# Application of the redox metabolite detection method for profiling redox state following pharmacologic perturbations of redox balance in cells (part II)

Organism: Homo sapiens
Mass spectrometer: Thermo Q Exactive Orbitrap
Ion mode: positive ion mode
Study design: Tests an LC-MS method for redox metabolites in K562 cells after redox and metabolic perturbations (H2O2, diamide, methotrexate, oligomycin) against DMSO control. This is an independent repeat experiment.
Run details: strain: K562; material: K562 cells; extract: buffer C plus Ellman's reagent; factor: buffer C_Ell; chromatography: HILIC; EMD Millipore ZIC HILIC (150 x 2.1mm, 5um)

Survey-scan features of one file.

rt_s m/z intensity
346 112.050 2.2e6
346 146.165 2.0e6
346 132.097 1.0e6
348 132.102 1.3e8
348 86.096 4.6e7
352 118.086 2.2e8
352 119.089 1.2e7
352 235.165 2.7e6
355 118.091 1.5e6
355 118.082 1.3e6
355 133.031 1.1e6
357 248.149 1.1e6
359 130.159 2.6e6
361 150.058 3.5e7
361 155.054 9.7e6
365 133.072 2.6e6
368 150.058 4.5e7
368 205.097 2.0e7
368 188.070 2.0e7
368 133.032 8.0e6
368 156.072 3.1e6
368 104.053 2.4e6
368 227.079 2.1e6
368 199.107 1.2e6
370 216.134 1.5e6
370 138.048 1.0e6
374 687.213 1.2e6
378 335.105 6.7e6
381 219.097 3.7e6
383 150.058 1.6e7
383 241.079 3.7e6
383 255.108 1.8e6
385 130.050 6.8e7
385 388.986 9.2e6
385 653.103 7.5e6
385 259.092 5.6e6
385 141.066 4.5e6
385 171.113 3.2e6
385 84.044 3.2e6
385 280.138 1.8e6
385 123.055 1.6e6
385 211.069 1.6e6
385 404.960 1.3e6
385 675.084 1.1e6
387 367.004 6.3e6
387 189.087 1.4e6
387 348.994 9.6e5
391 204.134 3.1e6
391 148.060 2.0e6
393 139.050 3.6e6
393 205.118 2.3e6
396 205.082 1.1e6
398 228.097 2.2e6
400 227.086 4.3e6
402 124.087 2.5e6
402 148.097 1.9e6
402 157.061 1.7e6
402 191.102 1.0e6
404 104.070 2.0e6
411 170.092 1.2e7
411 187.107 1.2e6
411 182.048 1.2e6
413 124.087 3.3e6
415 118.086 4.3e7
415 124.100 2.0e6
415 282.083 1.1e6
417 72.081 7.6e6
422 299.118 9.7e5
424 130.159 1.9e6
426 116.070 1.0e8
426 156.102 1.6e6
431 70.065 7.1e6
431 203.139 1.8e6
431 116.065 1.2e6
433 116.066 3.8e6
433 138.052 3.6e6
433 116.074 2.0e6
433 160.034 1.7e6
435 116.070 5.0e8
435 117.074 3.0e7
435 122.084 9.3e6
437 241.154 3.0e6
439 189.123 1.1e6
443 170.092 3.0e7
443 343.233 1.5e6
443 350.977 1.1e6
443 226.045 1.0e6
446 182.081 5.9e7
446 165.054 1.6e7
446 136.076 1.1e7
446 123.044 4.6e6
446 192.108 3.3e6
446 234.077 3.0e6
446 147.044 2.8e6
446 119.049 2.8e6
446 204.063 2.5e6
446 206.102 2.2e6
446 250.050 1.4e6
450 229.154 1.7e6
452 146.081 1.6e6
461 162.112 1.6e8
461 160.133 9.7e6
463 162.105 1.1e6
463 162.106 1.0e6
465 146.117 2.6e7
467 170.092 4.9e6
470 144.102 2.0e6
472 175.107 8.1e6
472 197.089 2.7e6
472 810.131 1.4e6
472 385.128 1.3e6
474 203.052 1.7e7
474 198.089 1.8e6
474 166.053 1.5e6
474 213.123 1.2e6
476 180.086 1.4e6
476 232.042 1.3e6
476 214.032 1.1e6
478 173.092 2.7e6
478 104.070 1.9e6
480 166.053 5.7e6
480 188.035 2.0e6
489 247.078 1.4e6
489 279.118 1.3e6
489 168.077 1.3e6
491 344.090 9.7e5
493 205.068 1.4e7
493 203.102 1.1e6
493 247.057 1.1e6
498 254.069 3.7e6
500 319.004 8.2e7
500 340.986 1.2e7
500 637.002 7.8e6
500 170.092 4.5e6
500 118.086 4.2e6
500 300.994 4.1e6
500 658.984 1.4e6
500 323.012 1.4e6
502 356.960 1.6e6
502 148.097 1.2e6
502 680.965 1.2e6
504 247.139 3.6e6
506 237.108 1.2e6
508 183.086 4.8e6
508 276.195 3.4e6
508 338.341 1.5e6
508 401.213 1.2e6
508 205.118 1.1e6
508 165.076 1.0e6
511 174.040 9.9e6
511 192.050 8.8e6
511 210.061 5.9e6
511 274.091 2.9e6
511 149.023 2.8e6
511 239.138 1.9e6
511 225.071 1.5e6
511 146.045 1.4e6
511 196.073 1.4e6
511 208.045 1.2e6
513 198.097 4.4e7
513 180.086 1.4e7
513 145.049 5.0e6
513 85.028 3.3e6
513 162.076 2.9e6
513 713.065 2.5e6
513 127.039 2.4e6
513 715.062 2.4e6
513 711.068 2.2e6
513 163.060 2.2e6
513 338.049 2.1e6
513 226.128 2.1e6
513 190.034 1.9e6
513 340.046 1.8e6
513 709.071 1.2e6
513 97.028 1.1e6
513 230.095 1.1e6
513 336.052 1.1e6
515 203.052 6.1e7
515 212.095 5.7e7
515 229.118 6.0e6
515 184.073 5.1e6
515 383.115 4.5e6
515 194.102 4.1e6
515 114.055 3.3e6
515 171.113 2.8e6
515 176.091 2.4e6
515 244.079 2.3e6
515 263.073 1.8e6
515 204.043 1.8e6
515 219.133 1.1e6
515 202.068 1.0e6
517 120.065 5.5e7
517 229.079 6.8e6
517 232.042 5.9e6
517 74.060 4.8e6
517 118.086 3.4e6
517 234.076 2.6e6
517 375.198 2.3e6
517 391.101 1.8e6
517 214.032 1.4e6
517 125.076 1.1e6
517 310.113 1.1e6
517 230.027 1.0e6
519 156.077 9.0e7
519 146.165 1.4e7
519 441.162 7.1e6
519 110.071 5.8e6
519 165.088 3.4e6
519 129.138 1.7e6
519 178.058 1.3e6
519 251.123 1.2e6
519 332.094 9.9e5
521 280.091 5.9e6
523 132.077 1.3e9
523 258.109 1.5e8
526 389.179 9.8e6
526 515.212 1.2e6
526 72.055 1.1e6
526 666.131 9.8e5
528 132.076 1.7e9
528 263.146 4.5e7
528 90.055 4.4e7
528 133.073 1.7e7
528 114.066 1.3e7
528 115.050 1.9e6
530 132.084 5.2e6
530 132.036 3.2e6
530 132.085 2.4e6
530 132.094 1.8e6
530 132.087 1.8e6
530 132.060 1.5e6
530 343.164 1.5e6
532 132.069 1.3e7
532 132.081 5.7e6
534 133.068 4.3e6
534 86.060 3.7e6
536 129.066 2.6e7
536 355.067 4.6e6
536 309.128 9.7e5
539 156.077 7.0e7
539 132.066 5.7e7
539 203.052 1.3e7
539 141.999 5.0e6
539 165.088 3.7e6
539 230.095 3.0e6
539 297.057 2.6e6
539 123.988 2.0e6
539 232.042 1.6e6
539 194.102 1.4e6
539 298.115 1.2e6
539 170.092 1.1e6
539 176.091 1.1e6
539 157.074 1.0e6
541 301.126 7.3e6
541 348.069 4.5e6
541 192.039 2.0e6
543 170.057 9.9e7
543 229.118 1.5e7
543 339.107 1.3e7
543 84.044 4.8e6
543 325.126 3.8e6
543 398.168 3.1e6
543 110.027 2.0e6
543 502.136 1.0e6
545 316.126 2.5e6
545 130.043 1.2e6
545 235.634 1.1e6
547 664.115 3.9e7
547 332.561 1.3e7
547 146.092 7.2e6
547 123.055 4.3e6
547 101.071 4.2e6
547 169.058 2.8e6
547 309.047 2.0e6
547 542.068 1.8e6
547 73.790 1.3e6
549 110.027 6.9e6
549 147.070 3.6e6
549 149.080 2.9e6
549 130.044 2.5e6
549 147.082 2.1e6
549 455.117 1.0e6
551 130.050 3.3e8
551 84.044 1.9e7
551 147.071 3.0e6
551 132.054 1.7e6
554 147.076 4.4e8
554 102.055 1.4e6
554 131.047 1.2e6
554 522.120 1.2e6
554 171.076 1.1e6
556 148.073 3.5e6
556 130.055 2.5e6
556 130.054 1.7e6
556 148.003 1.3e6
558 126.022 1.2e8
558 251.036 9.4e6
558 141.018 6.5e6
558 501.065 2.1e6
558 130.045 1.8e6
558 508.104 1.6e6
558 376.050 1.5e6
558 626.079 1.3e6
558 108.011 1.2e6
558 95.013 1.1e6
558 127.021 1.0e6
558 633.118 9.9e5
560 473.119 1.4e6
560 258.075 9.7e5
562 133.061 1.2e8
562 90.055 5.2e7
562 177.039 2.8e7
562 87.055 1.0e7
562 116.034 8.4e6
562 84.044 6.2e6
562 361.182 3.8e6
562 129.018 3.0e6
562 194.066 2.7e6
562 74.024 1.2e6
562 88.039 1.1e6
564 141.018 6.6e6
564 773.075 1.5e6
566 104.070 2.5e7
566 134.064 3.9e6
566 155.042 2.0e6
566 148.004 2.0e6
566 523.048 1.6e6
566 398.032 1.3e6
568 333.085 1.0e8
568 199.021 1.3e7
568 227.113 8.9e6
568 87.044 5.9e6
568 86.060 5.2e6
568 537.041 1.8e6
568 204.043 1.1e6
571 355.067 3.6e6
571 84.044 3.2e6
571 171.112 1.9e6
573 399.143 4.9e7
573 74.096 3.2e6
573 298.096 2.8e6
573 76.039 1.9e6
573 250.093 1.3e6
575 106.050 6.9e6
575 538.134 1.3e6
577 206.055 5.6e6
577 216.063 3.3e6
577 516.151 1.7e6
577 582.209 1.4e6
579 184.081 9.0e6
579 389.120 2.5e6
579 102.055 2.3e6
579 427.105 1.7e6
579 184.137 1.5e6
579 184.055 1.2e6
581 550.205 1.3e7
581 125.000 6.2e6
581 184.060 2.3e6
581 156.042 1.8e6
581 184.091 1.6e6
581 86.096 1.5e6
581 104.107 1.3e6
583 184.073 2.0e9
583 367.138 3.6e8
583 148.060 1.4e8
583 84.044 7.3e6
583 339.107 6.8e6
583 185.070 6.7e6
583 102.055 5.3e6
583 98.984 1.9e6
583 733.269 1.5e6
586 176.055 3.5e6
586 184.085 3.0e6
586 395.160 1.6e6
586 158.045 1.2e6
588 184.138 1.5e6
590 176.103 3.3e6
590 159.076 2.5e6
592 688.133 1.4e7
592 710.115 1.3e6
594 505.107 1.3e6
594 162.076 1.2e6
596 505.068 1.7e8
596 134.045 9.6e6
596 262.050 5.7e6
596 306.074 5.1e6
596 527.051 2.7e6
596 88.039 1.4e6
596 116.034 1.3e6
598 156.077 5.6e6
598 184.065 3.1e6
598 173.021 1.7e6
603 339.069 1.9e7
603 428.036 5.4e6
603 522.135 3.5e6
603 716.103 3.5e6
603 489.114 1.2e6
605 130.050 3.5e6
607 212.043 1.2e8
607 395.108 9.8e6
